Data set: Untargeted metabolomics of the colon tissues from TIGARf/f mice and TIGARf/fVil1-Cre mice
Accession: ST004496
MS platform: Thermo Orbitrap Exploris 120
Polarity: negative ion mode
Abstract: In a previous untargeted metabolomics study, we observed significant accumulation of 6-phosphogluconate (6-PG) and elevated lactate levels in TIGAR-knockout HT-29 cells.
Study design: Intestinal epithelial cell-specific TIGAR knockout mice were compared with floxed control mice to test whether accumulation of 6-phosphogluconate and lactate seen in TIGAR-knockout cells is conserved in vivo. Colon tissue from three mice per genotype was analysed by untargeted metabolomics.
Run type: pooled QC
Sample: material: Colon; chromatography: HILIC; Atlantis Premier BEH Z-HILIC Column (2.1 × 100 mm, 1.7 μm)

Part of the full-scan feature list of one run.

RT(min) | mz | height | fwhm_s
2.07 | 344.038 | 3.2e4 | 13
2.07 | 74.025 | 3.0e5 | 2
2.07 | 184.010 | 1.4e5 | 5
2.07 | 114.936 | 6.3e4 | 3
2.07 | 468.959 | 2.7e4 | 13
2.07 | 93.009 | 2.6e4 | 5
2.07 | 520.957 | 2.6e4 | 18
2.08 | 120.032 | 1.9e5 | 17
2.08 | 306.077 | 2.5e4 | 13
2.09 | 83.025 | 4.7e5 | 7
2.09 | 203.023 | 4.2e5 | 2
2.09 | 179.056 | 3.2e5 | 4
2.09 | 636.008 | 2.3e4 | 6
2.10 | 278.986 | 2.5e4 | 2
2.10 | 174.002 | 5.5e4 | 38
2.11 | 128.035 | 5.2e5 | 2
2.11 | 111.020 | 1.9e5 | 17
2.11 | 383.983 | 3.1e4 | 9
2.11 | 84.028 | 2.9e4 | 11
2.11 | 642.991 | 2.6e4 | 14
2.12 | 119.947 | 1.4e5 | 12
2.12 | 219.007 | 2.5e4 | 21
2.12 | 91.030 | 2.4e4 | 22
2.13 | 126.905 | 3.4e5 | 4
2.13 | 159.965 | 4.0e4 | 2
2.13 | 286.003 | 8.4e4 | 104
2.13 | 190.986 | 2.4e4 | 10
2.14 | 606.941 | 2.3e4 | 5
2.14 | 451.011 | 2.3e4 | 15
2.14 | 620.930 | 2.3e4 | 2
2.14 | 116.072 | 1.6e5 | 15
2.14 | 114.936 | 6.6e4 | 6
2.14 | 157.971 | 2.5e4 | 11
2.14 | 155.947 | 2.4e4 | 19
2.15 | 472.004 | 4.9e4 | 21
2.15 | 203.023 | 4.8e5 | 7
2.15 | 184.010 | 1.2e5 | 1
2.15 | 735.954 | 2.6e4 | 10
2.15 | 317.977 | 2.2e4 | 2
2.15 | 134.047 | 3.9e5 | 5
2.15 | 277.217 | 2.4e4 | 25
2.16 | 85.004 | 4.1e5 | 2
2.16 | 532.012 | 4.6e4 | 6
2.17 | 179.056 | 3.0e5 | 3
2.17 | 114.056 | 1.7e5 | 4
2.17 | 184.010 | 1.2e5 | 2
2.17 | 164.072 | 8.5e4 | 10
2.17 | 220.996 | 4.1e4 | 37
2.17 | 141.013 | 2.6e4 | 6
2.18 | 649.009 | 2.9e4 | 20
2.18 | 101.981 | 2.9e4 | 14
2.19 | 135.031 | 8.7e4 | 6
2.19 | 717.005 | 2.4e4 | 7
2.19 | 262.955 | 2.3e4 | 13
2.20 | 146.969 | 6.8e4 | 2
2.20 | 241.968 | 2.5e4 | 19
2.20 | 85.004 | 3.9e5 | 3
2.20 | 121.016 | 3.1e4 | 25
2.20 | 126.905 | 3.4e5 | 4
2.20 | 162.940 | 1.5e5 | 3
2.20 | 101.061 | 1.2e5 | 31
2.20 | 560.989 | 3.4e4 | 5
2.21 | 653.951 | 2.7e4 | 19
2.21 | 141.021 | 2.7e4 | 2
2.21 | 73.030 | 1.3e5 | 14
2.21 | 86.000 | 1.1e5 | 93
2.21 | 507.043 | 2.4e4 | 8
2.21 | 379.003 | 2.4e4 | 14
2.21 | 675.945 | 2.3e4 | 10
2.22 | 344.038 | 2.2e4 | 17
2.22 | 83.025 | 4.6e5 | 1
2.22 | 119.947 | 1.9e5 | 4
2.22 | 569.981 | 3.4e4 | 7
2.22 | 606.941 | 3.0e4 | 2
2.22 | 522.952 | 2.5e4 | 16
2.23 | 179.056 | 3.2e5 | 5
2.23 | 114.056 | 1.9e5 | 6
2.23 | 345.034 | 2.4e4 | 10
2.24 | 126.905 | 3.3e5 | 5
2.24 | 405.974 | 4.5e4 | 26
2.24 | 126.905 | 2.8e5 | 1
2.24 | 442.992 | 2.3e4 | 31
2.24 | 141.013 | 2.3e4 | 2
2.24 | 347.990 | 2.3e4 | 2
2.25 | 134.047 | 4.5e5 | 5
2.25 | 74.025 | 3.1e5 | 2
2.25 | 114.936 | 5.3e4 | 5
2.25 | 89.026 | 2.4e4 | 2
2.26 | 135.031 | 7.8e4 | 2
2.26 | 78.959 | 4.4e4 | 11
2.26 | 179.935 | 3.6e4 | 2
2.27 | 126.031 | 1.3e5 | 56
2.27 | 238.969 | 2.5e4 | 17
2.27 | 131.091 | 2.2e4 | 10
2.28 | 474.978 | 2.3e4 | 5
2.28 | 119.947 | 1.8e5 | 1
2.29 | 134.047 | 4.2e5 | 4
2.29 | 179.056 | 3.2e5 | 3
2.29 | 130.087 | 2.3e5 | 25
2.29 | 135.031 | 9.1e4 | 9
